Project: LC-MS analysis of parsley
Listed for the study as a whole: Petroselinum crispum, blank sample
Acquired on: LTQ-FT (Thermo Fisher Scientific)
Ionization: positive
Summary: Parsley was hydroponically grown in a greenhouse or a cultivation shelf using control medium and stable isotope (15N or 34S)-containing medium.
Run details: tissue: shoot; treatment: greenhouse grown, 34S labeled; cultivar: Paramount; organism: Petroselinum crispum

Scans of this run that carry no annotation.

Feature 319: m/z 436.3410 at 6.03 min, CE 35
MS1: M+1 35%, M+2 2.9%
strong (>30%): 390.9879
medium (5-30%): 390.2637

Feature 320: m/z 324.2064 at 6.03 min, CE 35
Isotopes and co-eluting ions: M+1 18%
strong (>30%): 268.1780
weak (<5%): 212.1557

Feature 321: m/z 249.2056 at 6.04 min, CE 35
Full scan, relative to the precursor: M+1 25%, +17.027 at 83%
strong (>30%): 114.8967 172.9143
medium (5-30%): 100.9810 116.8896 203.0520 230.9776
weak (<5%): 175.0636 193.1300

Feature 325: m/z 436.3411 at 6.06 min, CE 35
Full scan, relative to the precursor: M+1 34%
strong (>30%): 391.1527
medium (5-30%): 148.9645

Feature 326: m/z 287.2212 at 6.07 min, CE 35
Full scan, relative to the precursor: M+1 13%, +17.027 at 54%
strong (>30%): 203.1317 224.9693 269.2322
medium (5-30%): 99.0858 111.0438 160.8443 173.0951 174.9308 189.0907 199.1769 201.0295 222.9707 227.1417 227.9394 233.0843 240.9306 245.2266 245.9884 259.2071 270.1859 272.1899
weak (<5%): 149.1205 171.1082 183.1293 187.1772 204.1106 206.7722 211.0942 213.2459 217.1887 229.2390 231.0397 247.1122 255.1545

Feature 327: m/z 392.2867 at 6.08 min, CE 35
strong (>30%): 148.9428 149.9690
medium (5-30%): 167.0078 168.0294 260.3109 261.0860 279.2260 280.0349 374.2048 375.0838
weak (<5%): 262.1593 332.2109 351.0140 364.3524

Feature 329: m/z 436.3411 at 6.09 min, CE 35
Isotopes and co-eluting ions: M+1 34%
strong (>30%): 391.9984
medium (5-30%): 390.9770 419.1194
weak (<5%): 176.8427 195.0993 280.2407 395.9785

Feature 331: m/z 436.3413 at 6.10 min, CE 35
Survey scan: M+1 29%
strong (>30%): 391.0399
medium (5-30%): 390.4392
weak (<5%): 148.9951

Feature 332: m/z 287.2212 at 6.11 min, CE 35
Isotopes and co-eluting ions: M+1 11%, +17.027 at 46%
strong (>30%): 202.9384 225.0011 269.2527
medium (5-30%): 95.1151 111.1279 125.1281 149.1346 163.0606 170.9777 175.0550 187.0323 189.0675 199.1279 202.0579 214.8559 223.0393 227.2591 228.1698 229.1007 230.8266 241.1368 243.2692 246.1233 247.0556 255.2755 256.0695 258.0726 259.2239 260.1621 270.8135 272.1241 277.1893
weak (<5%): 105.0770 160.8033 251.0670 263.8697

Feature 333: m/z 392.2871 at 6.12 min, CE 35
strong (>30%): 148.9136 150.0135
medium (5-30%): 166.9710 167.9857 261.2708 278.9290 279.9549 347.1109
weak (<5%): 350.8738 355.9839 373.7913

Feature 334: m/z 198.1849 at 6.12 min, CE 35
strong (>30%): 68.9313 82.9725 93.0197 95.0011 97.0802 107.0372 110.9820 114.0789 121.0088 128.1170
medium (5-30%): 66.9530 71.0625 71.9283 78.9871 85.0056 86.0395 100.0562 109.0939 110.0839 123.0256 124.0020 125.1164 135.0750 138.0700 138.9902 142.0754 156.0493 157.0029 163.0571 180.1260 181.2225
weak (<5%): 90.9680 153.9862

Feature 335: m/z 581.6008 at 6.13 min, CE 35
strong (>30%): 446.1491 536.3985 564.2349
medium (5-30%): 221.1785 221.8202 243.0431 251.2384 255.8143 343.1928 353.3889 482.8689 539.2156 558.3728
weak (<5%): 451.9169

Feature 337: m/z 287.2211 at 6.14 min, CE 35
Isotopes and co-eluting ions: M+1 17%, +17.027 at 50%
strong (>30%): 203.1223 224.9426 268.2971 269.2289
medium (5-30%): 119.0078 147.1640 169.0529 174.8920 186.9376 199.1408 201.9424 215.1942 223.0237 241.0118 241.9426 243.2348 245.1275 245.9201 255.1047 259.0008 270.0881
weak (<5%): 166.9949 170.1941 199.7632 227.1322 227.9608 229.2111 231.1529 271.2129

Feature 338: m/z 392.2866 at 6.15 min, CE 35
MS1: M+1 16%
strong (>30%): 148.9540 150.0122
medium (5-30%): 167.0737 168.0063 261.3016 278.7593 279.7200 280.3208 347.2483 374.2874
weak (<5%): 350.8256 375.2036

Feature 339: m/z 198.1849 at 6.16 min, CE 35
strong (>30%): 68.9152 80.9415 82.9969 92.9663 94.9963 96.9274 100.0437 106.9108 111.0524 114.0000 121.0166 128.1436
medium (5-30%): 66.9707 70.9754 71.9365 78.9666 84.0776 85.0809 86.0512 95.9071 108.9944 110.0814 124.1224 125.0552 135.0863 138.9593 142.1446 153.9314 156.0858 156.8927 163.1971 180.1141 181.1721
weak (<5%): 98.1144 123.0431 170.1532

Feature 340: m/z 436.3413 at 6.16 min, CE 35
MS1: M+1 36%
strong (>30%): 391.3608 392.1740
medium (5-30%): 419.2470
weak (<5%): 279.0670 283.2429 310.8144 401.4299

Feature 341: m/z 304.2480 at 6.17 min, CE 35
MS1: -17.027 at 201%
strong (>30%): 262.8646 286.2507 286.9507
medium (5-30%): 199.1743 241.1499 259.1115 259.9219 263.9569
weak (<5%): 171.1799 244.1211 254.8573 265.1179 267.9922 276.1422

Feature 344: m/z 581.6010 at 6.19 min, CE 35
strong (>30%): 563.1595 564.2827
medium (5-30%): 313.9030 325.1985 355.3098 437.6824 482.9540 485.4646 511.4771 543.9969 545.6060

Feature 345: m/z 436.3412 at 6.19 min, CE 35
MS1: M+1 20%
strong (>30%): 392.0983
medium (5-30%): 279.0341 391.2503 408.3972 419.2080
weak (<5%): 261.3077 272.9274 279.9281 308.7389 353.2788 376.9474

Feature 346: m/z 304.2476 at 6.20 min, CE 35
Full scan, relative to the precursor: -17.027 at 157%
strong (>30%): 262.8462 285.8563 286.8677
medium (5-30%): 203.7568 207.0695 241.1870 245.2115 263.9488
weak (<5%): 117.1442 190.1936 242.2797 261.8856

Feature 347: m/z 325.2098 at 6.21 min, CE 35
strong (>30%): 268.1915 269.2194
weak (<5%): 307.2316

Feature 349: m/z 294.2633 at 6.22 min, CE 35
strong (>30%): 249.0944
weak (<5%): 276.0847

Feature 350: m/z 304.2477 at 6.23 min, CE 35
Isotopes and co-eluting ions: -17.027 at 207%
strong (>30%): 258.9349 262.8662 286.1295 286.9978
medium (5-30%): 177.8145 183.2239 185.1473 213.7700 240.7943 242.2514 244.1992 245.0210 257.9471 260.9784 263.7987 275.9482 281.9996 292.0367
weak (<5%): 151.9758 227.8683 232.1328

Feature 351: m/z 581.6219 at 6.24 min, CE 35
strong (>30%): 562.0610 563.8784
medium (5-30%): 312.0092 330.9640 371.9219 431.6917 449.6651 479.3738 494.8914 536.0798 564.4811

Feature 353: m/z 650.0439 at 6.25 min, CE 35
strong (>30%): 309.3327 323.3058 591.3716 605.9239 625.8113 631.4388
medium (5-30%): 396.9255

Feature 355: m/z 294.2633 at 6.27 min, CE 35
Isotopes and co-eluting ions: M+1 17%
strong (>30%): 249.0829

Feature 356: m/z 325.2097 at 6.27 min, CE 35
strong (>30%): 268.1216 269.1805
weak (<5%): 307.1840

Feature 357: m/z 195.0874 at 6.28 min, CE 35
strong (>30%): 138.0598
medium (5-30%): 89.0410 133.0203 150.8854 177.1377

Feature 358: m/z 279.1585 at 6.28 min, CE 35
strong (>30%): 148.9911 261.1184
medium (5-30%): 113.0643 161.1552 167.0167 181.1148 197.1681 201.1518 203.2120 221.1768 232.9958 237.2390 238.0157 241.2216 242.9155 251.1346
weak (<5%): 109.1482 131.0253 138.1312 177.0879 185.0308 189.0530 207.1532 223.0234 236.2023 246.9894

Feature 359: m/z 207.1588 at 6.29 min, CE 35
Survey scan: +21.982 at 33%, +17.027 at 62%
strong (>30%): 133.0443 144.9917 150.9592
medium (5-30%): 89.0159 179.0506 189.0819
weak (<5%): 118.8644 161.0661

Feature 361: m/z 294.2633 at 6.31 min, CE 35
strong (>30%): 249.0932
medium (5-30%): 276.1848

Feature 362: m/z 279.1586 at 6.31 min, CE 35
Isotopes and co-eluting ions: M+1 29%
strong (>30%): 204.8382
medium (5-30%): 148.9901 167.0487 200.9609 204.1740 261.0231
weak (<5%): 206.7974 223.1170 233.0503 251.0551

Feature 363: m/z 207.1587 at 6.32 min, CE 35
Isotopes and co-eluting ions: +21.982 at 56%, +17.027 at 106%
strong (>30%): 133.0425 144.9659 151.0279
medium (5-30%): 88.9297 161.1007 176.0300 189.1030
weak (<5%): 166.1269 176.9780 191.0347

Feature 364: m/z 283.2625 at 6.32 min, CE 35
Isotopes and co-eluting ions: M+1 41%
strong (>30%): 133.0287 177.0994 247.2292 265.1956
medium (5-30%): 88.9534 95.0246 96.9198 109.0263 111.0207 121.1104 123.1508 135.1056 149.0108 163.0954 191.0658 213.0042 237.0787 239.1048 241.0567 241.9869 248.1879 254.9190
weak (<5%): 106.9784 195.0948 199.0475 226.8858 242.8577 268.9553

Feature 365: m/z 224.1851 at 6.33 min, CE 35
strong (>30%): 182.9324 207.0922
medium (5-30%): 178.0183 206.0625
weak (<5%): 208.0157

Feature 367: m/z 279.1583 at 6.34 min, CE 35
strong (>30%): 148.9945 204.9889 261.1756
medium (5-30%): 167.0419 200.9627 220.9165 232.9584 237.2131 243.2113 251.2272
weak (<5%): 151.0498 179.0949

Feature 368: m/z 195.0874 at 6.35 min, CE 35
strong (>30%): 137.9230
medium (5-30%): 88.9688 133.0936 151.0388 177.0376

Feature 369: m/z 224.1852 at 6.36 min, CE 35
strong (>30%): 182.9098 207.0914
medium (5-30%): 177.9196 200.8592 206.0150 208.0890

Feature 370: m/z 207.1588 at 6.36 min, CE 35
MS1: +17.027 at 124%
strong (>30%): 132.9483 151.0732
medium (5-30%): 89.0621 145.1249 189.0854
weak (<5%): 160.9861 176.0150 177.1567 179.0638

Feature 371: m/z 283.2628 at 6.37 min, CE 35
strong (>30%): 133.0115 177.0860 247.2878 265.2120
medium (5-30%): 89.0199 94.9781 108.9073 122.9611 135.0767 137.0555 149.1508 163.1189 195.0984 213.1147 221.2251 223.2508 225.1823 239.1746 241.1580 241.8799 268.0304
weak (<5%): 97.0033 107.0859 121.0277 151.1630 167.2029 205.0835 227.0462 236.9206
